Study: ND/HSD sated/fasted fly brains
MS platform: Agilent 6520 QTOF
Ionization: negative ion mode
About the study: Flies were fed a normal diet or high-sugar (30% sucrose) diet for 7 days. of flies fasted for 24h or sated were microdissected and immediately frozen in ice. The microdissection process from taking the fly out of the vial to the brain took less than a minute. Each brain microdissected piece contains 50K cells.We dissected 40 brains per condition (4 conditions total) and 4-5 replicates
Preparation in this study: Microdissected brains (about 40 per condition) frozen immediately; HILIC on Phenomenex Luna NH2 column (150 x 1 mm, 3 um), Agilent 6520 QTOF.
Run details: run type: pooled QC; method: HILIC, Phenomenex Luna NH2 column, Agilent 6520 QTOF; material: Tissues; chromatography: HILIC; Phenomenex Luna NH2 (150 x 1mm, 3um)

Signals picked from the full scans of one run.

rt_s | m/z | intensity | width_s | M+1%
549 | 262.069 | 6.1e3 | 34 | -
549 | 171.138 | 3.8e3 | 15 | -
552 | 180.066 | 1.0e4 | 36 | -
552 | 522.997 | 4.1e3 | 194 | -
555 | 787.531 | 1.7e4 | 20 | 68
555 | 808.509 | 1.3e4 | 19 | 43
555 | 890.513 | 5.5e3 | 20 | 45
555 | 227.128 | 4.7e3 | 15 | 20
558 | 786.528 | 3.9e4 | 20 | -
560 | 784.512 | 4.3e4 | 20 | 45
560 | 806.494 | 1.3e4 | 21 | 46
561 | 888.497 | 5.4e3 | 21 | 53
565 | 782.496 | 5.0e4 | 19 | 43
565 | 804.478 | 1.5e4 | 20 | 44
567 | 886.482 | 6.0e3 | 20 | 52
569 | 884.466 | 7.7e3 | 18 | 48
569 | 760.512 | 6.6e3 | 19 | 44
569 | 966.469 | 3.2e3 | 18 | -
570 | 780.481 | 5.9e4 | 17 | 45
570 | 802.463 | 1.9e4 | 17 | 45
572 | 778.466 | 3.3e4 | 16 | 47
572 | 758.496 | 1.1e4 | 17 | 45
572 | 800.448 | 1.0e4 | 16 | 50
572 | 882.451 | 3.9e3 | 17 | 53
573 | 175.043 | 2.0e4 | 261 | -
573 | 756.481 | 1.0e4 | 15 | 46
573 | 193.053 | 4.3e3 | 234 | -
578 | 754.466 | 4.3e3 | 15 | 44
580 | 440.995 | 4.2e3 | 189 | -
582 | 358.993 | 4.1e3 | 128 | -
585 | 321.129 | 3.6e3 | 13 | 22
586 | 485.134 | 3.0e3 | 13 | 23
587 | 157.123 | 3.4e4 | 14 | 13
587 | 239.126 | 1.1e4 | 12 | 15
587 | 403.133 | 4.0e3 | 15 | 25
587 | 484.039 | 3.3e3 | 31 | -
589 | 416.052 | 7.5e3 | 35 | 17
589 | 498.055 | 5.0e3 | 34 | 27
592 | 334.049 | 7.0e3 | 33 | -
592 | 580.058 | 3.7e3 | 34 | -
592 | 252.046 | 3.3e3 | 32 | -
593 | 170.043 | 1.7e4 | 35 | 7
594 | 402.036 | 4.2e3 | 35 | -
598 | 156.028 | 3.4e3 | 35 | -
601 | 430.156 | 3.6e3 | 54 | -
603 | 288.013 | 2.9e3 | 25 | -
604 | 124.007 | 4.3e4 | 24 | 4
604 | 206.010 | 9.6e3 | 24 | 8
605 | 370.016 | 4.2e3 | 24 | -
605 | 452.018 | 3.8e3 | 25 | 20
606 | 339.228 | 3.9e3 | 16 | 30
608 | 466.123 | 4.4e3 | 26 | 20
619 | 469.108 | 3.7e3 | 32 | -
621 | 401.129 | 3.4e4 | 69 | -
625 | 387.113 | 2.7e4 | 31 | 16
625 | 341.108 | 1.3e4 | 120 | 16
625 | 483.132 | 7.2e3 | 80 | 21
625 | 402.132 | 6.2e3 | 44 | -
626 | 565.134 | 2.9e3 | 36 | 25
631 | 143.107 | 5.1e3 | 16 | 11
643 | 209.093 | 5.9e3 | 10 | 9
660 | 118.050 | 5.8e3 | 39 | -
666 | 213.048 | 5.5e3 | 20 | -
668 | 127.049 | 3.8e3 | 24 | -
669 | 145.061 | 3.8e4 | 21 | -
669 | 227.064 | 8.9e3 | 25 | -
669 | 286.101 | 3.2e3 | 17 | -
670 | 313.112 | 4.3e3 | 16 | 22
700 | 217.002 | 1.2e4 | 183 | -
707 | 184.058 | 3.4e3 | 17 | -
714 | 164.038 | 3.9e3 | 16 | -
735 | 214.048 | 7.7e3 | 13 | 8
738 | 522.283 | 3.1e3 | 19 | 27
772 | 154.062 | 2.4e4 | 87 | -
780 | 156.990 | 4.1e3 | 90 | -
810 | 173.104 | 6.2e3 | 119 | -
833 | 182.012 | 7.9e3 | 25 | -
882 | 433.296 | 3.1e3 | 241 | -
893 | 145.098 | 5.0e3 | 103 | -
920 | 978.987 | 3.6e3 | 17 | 103
929 | 511.326 | 3.0e3 | 279 | -
935 | 964.970 | 3.8e3 | 15 | 111
1012 | 514.304 | 3.4e3 | 56 | 35
1012 | 485.309 | 3.3e3 | 205 | -
1013 | 408.282 | 3.7e3 | 291 | -
1016 | 407.280 | 1.3e4 | 338 | -
1016 | 313.930 | 3.0e3 | 49 | -
1018 | 488.286 | 5.2e3 | 64 | 48
1117 | 174.955 | 3.4e3 | 92 | -
1117 | 293.891 | 3.2e3 | 75 | -
1153 | 218.103 | 9.1e3 | 20 | -
1161 | 174.955 | 3.3e3 | 121 | -
1162 | 136.936 | 4.9e3 | 240 | -
1164 | 185.022 | 4.5e3 | 18 | -
1165 | 172.957 | 3.2e4 | 462 | -
1166 | 827.223 | 4.3e3 | 17 | 37
1170 | 154.947 | 1.8e4 | 248 | -
1185 | 361.966 | 4.7e3 | 24 | -
1187 | 128.035 | 7.5e4 | 22 | 6
1187 | 302.000 | 1.8e4 | 22 | -
1187 | 379.977 | 1.2e4 | 24 | -
1190 | 303.001 | 3.0e3 | 23 | -
1191 | 380.977 | 2.9e3 | 21 | -
1220 | 173.958 | 3.9e3 | 246 | -
1221 | 232.924 | 3.9e4 | 312 | -
1221 | 292.891 | 2.2e4 | 268 | -
1222 | 370.868 | 7.3e3 | 164 | -
1222 | 352.857 | 5.4e3 | 163 | 29
1222 | 207.069 | 3.1e3 | 248 | -
1225 | 310.901 | 1.1e4 | 266 | -
1225 | 293.891 | 5.0e3 | 180 | -
1226 | 233.924 | 6.6e3 | 303 | -
1231 | 366.885 | 3.1e3 | 93 | -
1243 | 337.077 | 8.5e3 | 19 | 16
1254 | 364.888 | 5.9e3 | 90 | -
1269 | 288.909 | 6.3e3 | 106 | -
1272 | 195.051 | 3.2e3 | 38 | -
1274 | 274.104 | 5.2e3 | 17 | -
1280 | 286.911 | 1.4e4 | 163 | -
1294 | 540.053 | 4.9e3 | 27 | -
1294 | 662.101 | 4.2e3 | 23 | -
1298 | 397.987 | 4.2e3 | 17 | 25
1300 | 146.045 | 4.7e4 | 20 | 6
1301 | 128.035 | 5.3e3 | 21 | -
1310 | 336.898 | 9.1e3 | 213 | -
1311 | 132.030 | 4.2e4 | 19 | 5
1311 | 210.931 | 3.7e3 | 146 | -
1311 | 383.971 | 3.1e3 | 20 | 30
1312 | 231.978 | 1.4e4 | 112 | -
1322 | 207.924 | 4.1e3 | 104 | -
1323 | 208.934 | 8.2e3 | 151 | -
1330 | 396.864 | 4.9e3 | 173 | -
1331 | 267.945 | 1.0e4 | 106 | -
1337 | 364.888 | 5.0e3 | 46 | -
1341 | 274.880 | 3.6e3 | 248 | -
1345 | 294.889 | 4.4e3 | 235 | -
1346 | 234.922 | 6.3e3 | 280 | -
1347 | 474.841 | 4.0e3 | 112 | -
1354 | 285.901 | 3.1e3 | 88 | -
1356 | 312.901 | 3.0e3 | 57 | -
1383 | 461.267 | 5.6e3 | 63 | -
1384 | 332.916 | 3.8e3 | 71 | -
1384 | 257.924 | 3.5e3 | 64 | -
1384 | 259.921 | 3.0e3 | 41 | -
1385 | 258.921 | 1.4e4 | 72 | -
1385 | 330.918 | 8.2e3 | 72 | -
1385 | 247.041 | 3.6e3 | 31 | -
1386 | 955.972 | 7.6e3 | 80 | -
1402 | 247.041 | 3.1e3 | 41 | -
1430 | 159.844 | 2.5e4 | 104 | -
1430 | 161.841 | 2.3e4 | 103 | -
1430 | 163.838 | 8.5e3 | 103 | -
1440 | 208.934 | 7.9e3 | 56 | -
1450 | 267.945 | 4.0e3 | 81 | -
1473 | 294.889 | 6.8e3 | 39 | -
1475 | 234.921 | 1.6e4 | 26 | -
1475 | 288.908 | 5.6e3 | 43 | -
1476 | 174.954 | 7.5e3 | 26 | -
1476 | 312.905 | 5.6e3 | 135 | -
1476 | 236.917 | 5.1e3 | 18 | -
1482 | 370.868 | 7.4e3 | 41 | 30
1482 | 210.931 | 3.4e3 | 166 | -
1482 | 364.889 | 3.1e3 | 59 | -
1484 | 233.924 | 5.6e3 | 52 | -
1485 | 274.881 | 4.2e3 | 44 | -
1493 | 292.891 | 2.6e4 | 46 | -
1493 | 293.891 | 5.8e3 | 46 | -
1494 | 232.924 | 3.4e4 | 55 | -
1495 | 310.901 | 1.2e4 | 48 | 26
1495 | 352.858 | 5.5e3 | 44 | -
1496 | 286.912 | 8.2e3 | 160 | -
1501 | 175.043 | 5.6e3 | 176 | -
1502 | 154.948 | 2.1e4 | 108 | -
1502 | 336.898 | 1.0e4 | 45 | 27
1502 | 173.958 | 4.7e3 | 62 | -
1503 | 172.958 | 3.9e4 | 142 | -
1504 | 258.921 | 5.5e3 | 106 | -
1564 | 136.937 | 5.7e3 | 125 | -
1564 | 396.865 | 5.3e3 | 138 | -
1566 | 173.958 | 3.8e3 | 66 | -
1589 | 474.842 | 4.3e3 | 66 | -
1607 | 414.849 | 1.3e4 | 6 | -
1607 | 512.824 | 5.9e3 | 7 | -
1608 | 357.000 | 3.1e4 | 7 | 9
1608 | 194.952 | 2.9e4 | 9 | -
1608 | 363.022 | 1.8e4 | 5 | -
1608 | 326.989 | 8.9e3 | 7 | -
1608 | 229.020 | 8.7e3 | 11 | -
1608 | 125.104 | 4.8e3 | 11 | -
1608 | 388.029 | 3.9e3 | 4 | -
1609 | 387.011 | 2.6e4 | 7 | -
1609 | 145.057 | 2.6e4 | 8 | 9
1609 | 117.025 | 1.6e4 | 10 | -
1609 | 96.974 | 1.3e4 | 9 | -
1609 | 539.988 | 6.7e3 | 7 | -
1610 | 176.942 | 2.3e4 | 6 | -
1610 | 386.038 | 2.2e4 | 13 | -
1610 | 265.049 | 1.9e4 | 8 | -
1610 | 115.009 | 1.2e4 | 5 | -
1610 | 523.994 | 9.4e3 | 10 | 22
1610 | 744.081 | 8.3e3 | 19 | 26
1610 | 159.072 | 7.4e3 | 8 | -
1610 | 375.174 | 6.7e3 | 11 | 29
1610 | 268.990 | 5.6e3 | 6 | -
1610 | 225.016 | 4.8e3 | 5 | -
1610 | 168.989 | 4.8e3 | 11 | -
1610 | 161.052 | 4.8e3 | 9 | -
1610 | 138.979 | 4.4e3 | 13 | -
1610 | 131.042 | 4.3e3 | 7 | -
1610 | 185.089 | 3.9e3 | 5 | -
1610 | 436.963 | 3.5e3 | 10 | -
1610 | 488.966 | 3.3e3 | 12 | -
1610 | 330.988 | 3.1e3 | 5 | -
1611 | 808.120 | 1.1e5 | 16 | 28
1611 | 505.991 | 8.7e4 | 20 | 14
1611 | 442.019 | 5.4e4 | 19 | 14
1611 | 174.047 | 4.3e4 | 6 | -
1611 | 840.042 | 1.5e4 | 13 | 29
1611 | 482.965 | 1.2e4 | 18 | 14
1611 | 333.126 | 7.8e3 | 14 | 25
1611 | 438.972 | 6.8e3 | 8 | -
1611 | 130.058 | 6.7e3 | 12 | -
1611 | 389.050 | 5.9e3 | 6 | -
1611 | 129.026 | 4.6e3 | 5 | -
1611 | 189.084 | 4.5e3 | 14 | -
1611 | 776.109 | 4.3e3 | 19 | -
1611 | 348.142 | 3.6e3 | 11 | -
1611 | 481.982 | 3.1e3 | 19 | -
1611 | 203.089 | 3.0e3 | 8 | -
1611 | 933.018 | 3.0e3 | 16 | 47
1612 | 282.961 | 9.0e3 | 6 | -
1612 | 606.078 | 8.8e3 | 8 | 23
1612 | 344.013 | 7.8e3 | 6 | 38
1612 | 709.116 | 7.1e3 | 13 | 29
1612 | 565.053 | 6.5e3 | 10 | -
1612 | 171.070 | 5.6e3 | 5 | -
1612 | 766.103 | 5.1e3 | 18 | 34
1612 | 385.105 | 4.2e3 | 8 | -
1612 | 853.053 | 3.5e3 | 15 | -
1612 | 352.194 | 3.2e3 | 7 | -
1612 | 428.035 | 3.0e3 | 7 | -
1612 | 373.998 | 3.0e3 | 6 | -
1613 | 372.989 | 3.5e4 | 11 | 8
1613 | 403.559 | 3.5e4 | 20 | 31
1613 | 300.162 | 1.4e4 | 15 | 32
1613 | 427.026 | 1.2e4 | 18 | -
1613 | 533.097 | 1.1e4 | 11 | 26
1613 | 381.163 | 8.4e3 | 15 | 27
1613 | 201.116 | 7.6e3 | 8 | -
1613 | 367.156 | 5.9e3 | 5 | -
1613 | 323.154 | 5.1e3 | 15 | -
1613 | 354.987 | 4.4e3 | 19 | -
1613 | 291.090 | 4.1e3 | 9 | -
1613 | 199.006 | 2.9e3 | 11 | -
1614 | 444.032 | 3.4e4 | 12 | -
1614 | 611.148 | 1.3e4 | 9 | 31
1614 | 460.023 | 1.0e4 | 15 | -
1614 | 445.029 | 7.9e3 | 12 | 29
1614 | 459.063 | 5.4e3 | 6 | -
1614 | 699.299 | 4.7e3 | 15 | 39
1614 | 417.206 | 3.4e3 | 8 | -
1614 | 326.144 | 3.1e3 | 10 | -
1614 | 235.102 | 3.0e3 | 10 | -
1615 | 601.324 | 2.7e4 | 16 | 36
1615 | 587.307 | 9.2e3 | 16 | 40
1615 | 365.172 | 6.3e3 | 15 | -
1615 | 559.275 | 5.6e3 | 15 | -
1615 | 459.068 | 5.0e3 | 12 | -
1615 | 545.261 | 4.6e3 | 15 | -
1615 | 789.081 | 4.0e3 | 15 | 35
1615 | 615.318 | 3.0e3 | 8 | -
1616 | 347.057 | 1.2e4 | 12 | -
1616 | 215.132 | 7.1e3 | 8 | -
1616 | 301.168 | 6.3e3 | 7 | -
1616 | 431.229 | 5.0e3 | 8 | -
1616 | 309.115 | 4.9e3 | 7 | -
1616 | 402.995 | 3.8e3 | 13 | -
1616 | 255.092 | 3.2e3 | 6 | -
1617 | 346.058 | 6.8e4 | 14 | -
1617 | 184.987 | 3.4e4 | 12 | -
1617 | 188.983 | 1.2e4 | 10 | -
1617 | 503.215 | 1.0e4 | 11 | 33
1617 | 343.214 | 9.7e3 | 13 | -
1617 | 361.078 | 9.2e3 | 11 | -
1617 | 196.896 | 9.1e3 | 9 | -
1617 | 166.978 | 7.2e3 | 6 | -
1617 | 436.131 | 6.9e3 | 17 | -
1617 | 229.146 | 6.0e3 | 11 | -
1617 | 114.935 | 5.6e3 | 10 | -
1617 | 243.159 | 5.4e3 | 7 | -
1617 | 162.895 | 4.8e3 | 6 | -
1617 | 78.962 | 4.5e3 | 21 | -
1617 | 869.047 | 4.4e3 | 17 | 33
1617 | 404.559 | 4.2e3 | 19 | -
1617 | 134.049 | 4.1e3 | 17 | -
1617 | 227.131 | 3.7e3 | 5 | -
1617 | 353.149 | 3.3e3 | 6 | -
1617 | 265.117 | 3.2e3 | 11 | -
1617 | 621.028 | 3.0e3 | 15 | -
1618 | 165.021 | 1.7e5 | 12 | 9
1618 | 784.151 | 6.3e4 | 17 | 33
1618 | 112.939 | 4.8e4 | 10 | -
1618 | 315.183 | 1.5e4 | 12 | -
1618 | 130.994 | 1.1e4 | 10 | -
1618 | 475.184 | 9.8e3 | 11 | 30
1618 | 291.796 | 8.0e3 | 8 | -
1618 | 622.081 | 7.7e3 | 12 | -
1618 | 178.886 | 7.5e3 | 10 | -
1618 | 489.200 | 6.4e3 | 13 | 31
1618 | 461.169 | 4.9e3 | 11 | -
1618 | 329.195 | 4.8e3 | 12 | -
1618 | 298.931 | 4.7e3 | 9 | -
1618 | 227.849 | 4.2e3 | 8 | -
1618 | 337.168 | 4.0e3 | 12 | -
1618 | 409.190 | 4.0e3 | 17 | -
1618 | 532.050 | 3.8e3 | 11 | -
1618 | 154.970 | 3.6e3 | 4 | -
1618 | 718.041 | 3.2e3 | 15 | -
1618 | 1089.130 | 3.0e3 | 14 | 59
1619 | 121.031 | 1.6e5 | 12 | 9
1619 | 275.019 | 1.2e5 | 12 | 7
1619 | 391.573 | 1.4e4 | 11 | 32
1619 | 116.931 | 1.2e4 | 12 | -
1619 | 77.042 | 9.4e3 | 13 | -
1619 | 267.091 | 7.7e3 | 13 | 17
1619 | 211.838 | 5.6e3 | 8 | -
1619 | 549.072 | 5.4e3 | 7 | -
1619 | 573.289 | 5.4e3 | 16 | -
1619 | 782.015 | 4.5e3 | 16 | -
1619 | 295.122 | 3.6e3 | 11 | -
1619 | 1105.127 | 3.5e3 | 13 | 45
1619 | 251.100 | 3.4e3 | 10 | -
1619 | 316.181 | 3.0e3 | 9 | -
1619 | 369.878 | 3.0e3 | 10 | -
1620 | 362.052 | 5.6e4 | 14 | 16
1620 | 551.045 | 1.2e4 | 9 | 19
1620 | 461.011 | 1.1e4 | 5 | -
1620 | 374.945 | 9.1e3 | 4 | -
1620 | 702.047 | 7.1e3 | 15 | 25
1620 | 638.072 | 6.5e3 | 10 | 29
1620 | 531.246 | 6.1e3 | 14 | 36
1620 | 517.231 | 5.4e3 | 14 | -
1620 | 1018.091 | 5.1e3 | 11 | 36
1621 | 309.508 | 6.2e3 | 13 | -
1621 | 441.045 | 4.6e3 | 20 | -
1621 | 289.033 | 4.3e3 | 14 | -
1621 | 284.912 | 4.2e3 | 6 | -
1621 | 615.014 | 3.8e3 | 11 | -
1621 | 370.980 | 3.7e3 | 12 | -
1622 | 426.024 | 8.2e4 | 19 | -
1622 | 191.021 | 5.7e4 | 14 | -
1622 | 742.069 | 4.8e4 | 17 | 27
1622 | 435.127 | 3.8e4 | 15 | -
1622 | 338.989 | 3.6e4 | 14 | -
1622 | 248.974 | 1.7e4 | 14 | -
1622 | 620.021 | 1.4e4 | 17 | 23
1622 | 197.040 | 1.2e4 | 22 | -
1622 | 288.976 | 1.0e4 | 12 | -
1622 | 443.015 | 8.6e3 | 10 | -
1622 | 129.021 | 7.7e3 | 17 | -
1622 | 166.976 | 7.3e3 | 7 | -
1622 | 488.039 | 4.8e3 | 18 | 32
1622 | 181.005 | 3.3e3 | 8 | -
1622 | 264.946 | 3.3e3 | 12 | -
1623 | 173.007 | 9.8e3 | 9 | -
1624 | 335.190 | 3.3e3 | 6 | -
1625 | 549.095 | 4.0e3 | 6 | 27
1627 | 174.041 | 3.5e3 | 14 | -
1628 | 176.940 | 4.2e3 | 11 | -
1628 | 437.223 | 3.3e3 | 15 | -
1629 | 174.948 | 3.4e4 | 23 | -
1629 | 393.196 | 1.3e4 | 7 | 20
1629 | 234.065 | 7.1e3 | 12 | 23
1630 | 469.138 | 5.1e3 | 11 | 29
1630 | 605.167 | 2.9e3 | 6 | 44
1633 | 581.130 | 5.3e3 | 9 | 35
1634 | 241.073 | 8.6e4 | 9 | 29
1634 | 483.152 | 5.2e4 | 10 | 26
1634 | 242.073 | 1.3e4 | 8 | 21
1634 | 449.291 | 4.5e3 | 10 | 33
1635 | 403.216 | 7.8e3 | 9 | 29
1635 | 122.976 | 6.7e3 | 9 | -
1635 | 365.201 | 3.6e3 | 5 | -
1636 | 515.269 | 7.3e3 | 7 | 34
1636 | 321.220 | 7.1e3 | 7 | 27
1636 | 517.282 | 6.4e3 | 9 | 36
1637 | 184.002 | 5.3e4 | 9 | 31
1637 | 595.143 | 2.9e4 | 7 | 29
1637 | 535.123 | 1.4e4 | 9 | 34
1637 | 529.284 | 9.2e3 | 13 | 33
1637 | 423.209 | 3.3e3 | 8 | 29
1637 | 412.307 | 3.2e3 | 6 | -
1638 | 248.081 | 6.5e5 | 8 | 29
1638 | 497.168 | 4.3e5 | 8 | 27
1638 | 249.081 | 8.8e4 | 8 | 22
1638 | 995.342 | 1.3e4 | 5 | 59
1638 | 671.132 | 8.7e3 | 8 | 39
1638 | 519.150 | 8.7e3 | 10 | 30
1638 | 185.000 | 8.2e3 | 8 | 24
1638 | 287.040 | 5.1e3 | 8 | -
